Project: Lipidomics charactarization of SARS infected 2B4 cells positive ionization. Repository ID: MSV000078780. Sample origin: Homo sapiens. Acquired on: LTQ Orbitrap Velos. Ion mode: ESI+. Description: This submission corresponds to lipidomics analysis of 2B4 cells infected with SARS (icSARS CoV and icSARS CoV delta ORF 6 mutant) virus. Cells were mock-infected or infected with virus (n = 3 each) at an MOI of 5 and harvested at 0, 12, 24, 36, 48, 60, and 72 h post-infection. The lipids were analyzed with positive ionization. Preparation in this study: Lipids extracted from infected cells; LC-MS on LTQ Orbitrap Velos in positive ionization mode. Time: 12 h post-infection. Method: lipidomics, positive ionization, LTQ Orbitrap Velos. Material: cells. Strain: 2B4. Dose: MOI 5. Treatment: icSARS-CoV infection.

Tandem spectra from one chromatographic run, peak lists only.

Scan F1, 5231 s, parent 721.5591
184.0919/529
185.1511/143
302.1253/61
469.2784/142
580.6818/48
592.5187/79
594.5247/50
595.4980/999
597.5359/244
606.4504/739
609.2552/67
661.5530/363
662.8033/53
679.5355/62
686.4376/109
703.8925/197
704.5788/299
709.7452/122

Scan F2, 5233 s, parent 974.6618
213.1807/135
302.9847/185
341.3860/149
573.7266/135
621.5467/136
627.5816/999
635.1345/158
655.9467/688
676.1591/211
689.6867/179
703.8248/249
788.5244/152
806.3265/160
838.6604/169
843.6180/289
847.9539/123
890.6086/229
957.9018/569

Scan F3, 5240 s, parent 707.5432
184.0173/999
185.0258/62
185.9793/34
255.7655/50
279.3226/40
298.6714/60
343.3347/27
433.2739/51
441.1336/32
561.6019/38
581.5262/131
582.2707/26
583.7313/40
592.4842/157
647.5027/66
672.2438/50
689.5372/117
690.5182/83

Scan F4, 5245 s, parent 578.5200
135.1222/127
149.1054/121
163.1123/230
164.1236/104
165.2098/121
237.2708/163
239.2585/579
247.3121/466
265.3274/999
266.2315/677
314.3029/120
322.2771/360
504.6514/420
522.4706/122
543.4196/145
560.5050/277
561.4141/322
569.6230/245

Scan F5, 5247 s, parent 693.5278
173.1319/341
175.0889/462
184.1064/999
185.1697/236
298.7711/315
309.3096/408
415.0128/328
451.2769/386
463.5104/490
514.8091/404
529.1717/333
570.8954/241
633.7028/293
649.4805/238
656.6494/343
663.6753/571
675.5386/758
676.4122/545

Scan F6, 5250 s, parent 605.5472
135.0149/50
137.1380/43
149.1433/43
151.1635/29
163.1775/43
165.1597/40
247.2535/108
249.2000/42
265.2305/545
266.2219/53
267.2176/227
285.3281/23
321.2491/152
341.2479/114
531.5613/111
549.5027/42
587.6436/39
605.5547/999

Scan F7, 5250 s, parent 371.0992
91.0572/146
111.0440/71
129.0536/63
180.0642/41
188.9650/37
198.8599/37
265.2577/39
268.9776/79
285.0081/999
355.0678/399

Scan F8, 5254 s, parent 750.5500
294.3345/27
359.3475/60
361.3510/124
364.2609/999
365.3083/48
366.2494/59
385.1256/29
387.3618/457
388.1335/33
390.3292/789
392.3939/221
510.3548/27
564.9744/26
609.6582/215
625.6694/33
707.6912/97
732.5453/227
733.7057/38

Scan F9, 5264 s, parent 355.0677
169.0878/24
255.1908/34
266.9979/999
282.2507/27
285.1279/34
294.9937/76
296.9955/57
298.0763/40
299.2431/210
319.3775/47
336.4179/34
337.2374/126
339.1902/50

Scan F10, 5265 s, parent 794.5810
184.1395/340
457.3272/83
463.2623/58
495.4919/144
507.6127/65
521.5444/226
522.5577/72
523.5767/999
524.4586/53
535.6021/140
537.6761/88
549.6010/496
551.4512/73
653.5989/749
735.6340/340
736.6618/70
776.6946/172
777.6464/71

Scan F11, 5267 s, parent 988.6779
341.3992/258
380.3387/134
402.3215/78
551.0099/155
605.5726/81
629.5162/155
689.7576/999
691.9674/141
714.6829/112
730.5784/175
731.5245/120
745.5816/183
852.9322/120
854.8320/293
903.8030/383
925.1097/269
929.9260/300
970.9456/344

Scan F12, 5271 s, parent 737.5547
184.0583/133
185.0661/90
211.0096/130
263.1979/999
263.8459/89
301.3143/129
319.3326/139
465.6644/109
466.4598/87
491.5474/94
601.6959/254
622.5907/122
663.5359/90
678.6695/143
679.7615/94
702.7359/90
720.5596/264
726.3341/118

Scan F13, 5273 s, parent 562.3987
132.1062/326
255.2860/112
265.2574/135
279.1923/132
280.2745/144
282.3168/194
339.3528/185
415.2280/108
430.3354/155
439.0083/153
444.6859/197
456.7916/119
518.0272/158
521.2509/100
530.0790/106
538.1860/114
544.6483/999
545.4120/621

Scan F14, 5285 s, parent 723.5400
231.2344/75
249.3094/93
360.1927/124
364.2343/175
365.3807/58
397.3085/47
455.4257/51
467.3334/38
577.6603/126
597.5168/107
599.5775/999
625.6977/198
628.1977/38
638.2695/54
661.4623/50
664.5029/239
705.6002/169
706.6187/335

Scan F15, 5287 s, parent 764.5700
184.1166/319
378.3250/136
387.2866/132
416.4645/154
478.4341/92
507.6143/160
508.4276/100
547.5031/209
549.5418/100
579.6271/258
623.6524/999
633.1411/105
648.9503/89
677.5853/109
682.6354/113
704.6996/133
705.5933/167
746.8867/368

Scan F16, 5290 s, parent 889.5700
283.0791/446
284.0321/189
505.3053/190
589.6345/95
590.6722/108
604.5611/93
607.6457/196
627.6777/105
628.6644/168
629.6201/999
722.6982/108
758.6950/716
772.5852/101
804.7897/177
843.7452/90
861.3966/109
871.5183/157
872.6765/93

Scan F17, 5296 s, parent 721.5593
184.0362/538
185.0833/46
239.0263/87
263.1928/49
465.5073/48
469.2485/79
580.5713/94
592.5348/100
594.4746/99
595.4078/999
597.5590/278
606.4603/727
661.5950/416
665.3345/81
685.7636/48
689.4418/60
703.7872/115
704.5784/400

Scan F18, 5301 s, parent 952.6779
305.2186/117
397.1860/70
521.5857/183
603.4877/79
605.6766/214
606.7484/166
620.4265/150
624.6132/137
632.7382/102
649.6876/72
651.6978/419
653.6408/153
830.8018/119
846.7115/78
867.6669/316
934.8906/109
935.8831/571
952.6799/999

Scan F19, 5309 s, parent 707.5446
184.0654/999
185.1240/194
186.0744/81
327.2591/43
348.1804/45
437.3358/37
441.2793/36
469.3712/30
495.6894/60
547.7830/36
580.7122/41
581.4442/175
592.3862/51
606.5058/90
663.2737/56
666.3809/33
675.3982/40
689.4788/161

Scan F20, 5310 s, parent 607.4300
151.0757/23
174.9142/27
247.2268/47
249.2222/25
250.2302/28
265.2416/107
266.2636/130
267.2528/63
268.2454/87
321.2829/26
322.3145/21
357.9791/34
495.3500/72
551.3093/999
552.1363/56
589.4659/44
598.5114/79
599.1450/48

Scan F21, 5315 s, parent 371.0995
111.0431/79
124.8303/58
133.0871/67
184.1110/55
250.0022/61
268.9788/75
285.0077/999
304.9756/77
355.0671/293

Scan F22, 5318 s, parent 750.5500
184.1657/44
294.3513/40
359.2431/98
361.3225/260
364.2551/999
365.3190/142
366.2861/47
386.2916/40
387.2856/594
390.2960/906
391.2985/40
392.3761/331
609.5524/152
626.7366/58
707.5955/79
732.6544/340
733.4365/89
742.6056/46

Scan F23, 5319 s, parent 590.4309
153.1392/24
265.2470/49
266.2189/31
291.3184/38
340.4031/40
345.2490/32
374.3454/32
447.2278/34
459.4601/29
491.1953/21
529.5205/52
530.9390/30
531.8535/33
555.5615/51
562.1522/21
567.6962/22
573.3651/999
574.2830/72

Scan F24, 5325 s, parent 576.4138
237.2354/575
239.2834/255
247.2302/439
263.2402/297
265.2500/699
266.3248/575
320.3623/381
475.4645/463
477.4089/295
489.3664/240
492.5019/333
502.5180/305
516.2082/399
517.4766/241
520.4777/330
558.7372/672
559.4353/999
567.3019/240

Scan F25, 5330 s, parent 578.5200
150.1773/92
165.2126/90
237.2871/90
239.2502/347
240.2213/517
247.2783/280
248.2272/286
265.2846/790
266.2326/999
321.2375/106
322.3467/249
342.3434/82
504.4978/469
522.4791/181
533.4115/100
560.3983/207
561.5888/233
569.8209/83

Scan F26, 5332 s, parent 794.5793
184.0038/702
199.0293/104
457.3616/113
459.2791/148
495.5721/246
509.4707/89
521.4780/508
523.5108/999
535.5547/145
537.5740/116
549.5751/457
551.5831/88
577.6091/73
614.5845/92
653.6218/901
735.5697/392
776.5455/258
777.5627/189

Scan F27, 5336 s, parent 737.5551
184.0235/84
185.1023/123
211.0632/136
263.2314/999
305.0059/85
339.3224/82
455.3464/87
475.3622/413
491.3907/103
583.5707/135
601.4521/225
611.4921/82
635.4086/80
663.5428/390
677.5749/103
702.6484/245
719.6847/491
720.5685/107

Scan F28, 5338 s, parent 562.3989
152.1559/165
185.0754/220
246.2571/208
366.3680/272
373.1310/171
395.3801/289
401.2477/173
411.2468/158
415.4296/213
436.1468/216
459.2570/301
481.2860/274
488.8650/248
499.2707/152
503.1106/421
544.5046/999
545.3901/444
546.0372/312

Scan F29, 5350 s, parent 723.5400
249.1562/109
359.3911/78
364.4008/282
365.2701/95
573.6152/66
579.6241/71
587.4795/80
590.1263/97
598.5402/63
599.6306/999
612.6760/63
625.5900/317
662.7488/101
664.5858/225
681.7945/87
705.5903/76
706.5704/338
707.1836/64

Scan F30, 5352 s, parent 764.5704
184.1131/266
378.3209/277
435.0887/100
467.7785/151
493.5059/223
512.3855/137
521.5544/387
605.6754/148
623.6046/999
644.5249/103
687.5110/97
705.6221/259
707.4997/91
729.7601/129
746.8984/571
747.7761/98
748.5026/104
764.5745/161

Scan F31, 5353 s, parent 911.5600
282.9841/386
284.0643/36
627.4815/54
629.5414/182
649.5258/57
650.5632/72
651.6409/999
669.5790/52

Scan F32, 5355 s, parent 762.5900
184.0272/999
185.0397/287
186.0304/42
304.7512/30
378.2263/45
491.5127/29
497.5617/25
507.5518/30
508.3696/28
577.5292/566
605.8705/28
621.6744/29
639.5432/34
650.7814/44
703.5435/23
719.5427/44
744.4039/85
745.4372/95

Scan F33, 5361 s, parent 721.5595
183.9694/646
184.9721/52
469.1305/92
484.4699/55
563.5415/51
578.6122/60
580.6961/99
581.4181/58
592.6347/73
595.3885/999
597.6973/248
605.6195/87
606.5234/743
661.6386/445
677.3282/42
703.9303/350
704.6959/269
705.5062/87

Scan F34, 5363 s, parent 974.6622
301.2343/100
366.3526/93
584.4907/207
591.5723/549
626.6717/120
627.5975/116
637.5752/111
655.8145/999
687.7566/132
701.8607/116
703.5384/66
788.7330/113
838.7036/325
839.5433/231
843.6130/821
889.2949/335
956.6384/250
957.7836/262

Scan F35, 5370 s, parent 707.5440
184.0466/999
185.1077/204
186.0625/46
425.4980/41
455.2603/48
469.5480/41
571.8388/70
581.2493/272
583.6777/76
591.7580/55
592.4834/171
606.4313/60
649.2543/50
671.6470/93
672.4271/44
677.6022/72
689.6555/146
690.3463/121

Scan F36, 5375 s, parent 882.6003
282.9697/355
287.0359/363
580.6487/262
581.5445/130
599.5977/735
600.4210/433
608.6580/286
609.6886/194
621.5752/149
622.5640/999
625.8281/274
697.2762/185
700.1158/145
760.6805/104
795.5470/303
797.6575/120
823.7878/245
864.7672/473

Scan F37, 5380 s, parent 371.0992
91.0571/137
111.0430/67
126.8521/29
129.0539/53
134.9135/35
142.0325/39
214.9159/34
227.2348/32
268.9772/63
285.0084/999
299.0576/77
333.2426/29
355.0682/349

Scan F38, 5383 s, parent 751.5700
277.2713/239
359.3190/85
361.2912/92
364.3117/999
365.3004/487
387.3759/350
388.2805/415
390.2720/544
391.3567/323
392.3401/91
393.3229/130
475.3150/135
497.4733/95
552.4868/124
610.4817/140
627.6906/87
733.6057/671
734.5692/261

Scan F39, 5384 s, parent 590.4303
167.1755/25
209.1720/27
263.1746/30
340.6512/26
427.3815/41
460.4216/27
485.3366/34
503.3755/61
505.6701/29
516.2352/24
526.3655/22
527.4973/25
530.1848/114
531.5381/34
534.1224/44
563.8952/21
572.5281/177
573.3864/999

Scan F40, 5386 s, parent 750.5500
184.1266/42
266.2018/34
361.2312/204
364.2343/999
365.4033/56
366.3204/36
387.3815/576
390.2968/799
392.2648/350
479.5370/59
510.4209/33
609.6390/121
610.7343/38
626.5266/123
627.8417/41
707.6177/41
714.8471/32
732.5756/331

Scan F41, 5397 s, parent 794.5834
124.9975/41
184.0724/999
194.2500/30
198.9734/113
222.9711/32
230.0077/25
315.3791/29
528.2717/26
532.2917/28
721.7013/30
775.8021/43

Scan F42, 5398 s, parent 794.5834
184.1360/346
437.3083/106
457.3087/90
459.3804/114
495.5743/213
509.6025/139
521.5538/451
522.4957/133
523.5822/999
535.5344/129
537.6252/153
549.5588/276
551.6245/113
577.7552/112
653.6013/590
735.6703/264
776.5759/82
777.6328/218

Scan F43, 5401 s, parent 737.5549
185.1602/143
189.1781/70
263.2338/999
263.9402/92
319.1204/96
455.3647/77
475.3051/148
519.2714/76
555.3914/54
600.7122/60
601.7015/179
603.6854/69
607.3453/55
613.4798/67
650.1768/61
664.1721/67
695.5977/85
737.5643/793

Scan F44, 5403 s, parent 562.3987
243.1628/193
280.2903/147
292.1028/125
307.1938/212
311.2285/222
325.3730/322
351.6702/266
389.2804/171
409.5002/157
427.2651/591
436.9074/267
452.2488/127
490.1305/154
503.0935/131
526.5352/193
544.4276/999
545.3655/974
554.3397/240

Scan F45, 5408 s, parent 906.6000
283.1563/89
283.8743/110
461.4782/105
578.7073/180
579.5305/125
605.6566/492
607.7078/388
624.6322/183
626.8438/121
633.7246/427
646.6292/999
649.4746/249
746.7060/93
775.6349/110
805.8264/140
813.6206/99
821.6971/802
889.9390/121

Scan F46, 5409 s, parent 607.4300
165.1936/32
237.2045/43
247.2142/72
248.2679/97
265.2316/282
266.2737/283
267.2035/286
268.2311/122
322.3552/126
325.3383/50
495.3528/162
532.4877/55
533.5870/49
551.3099/999
565.4175/36
589.5178/139
590.4597/57
598.6426/186
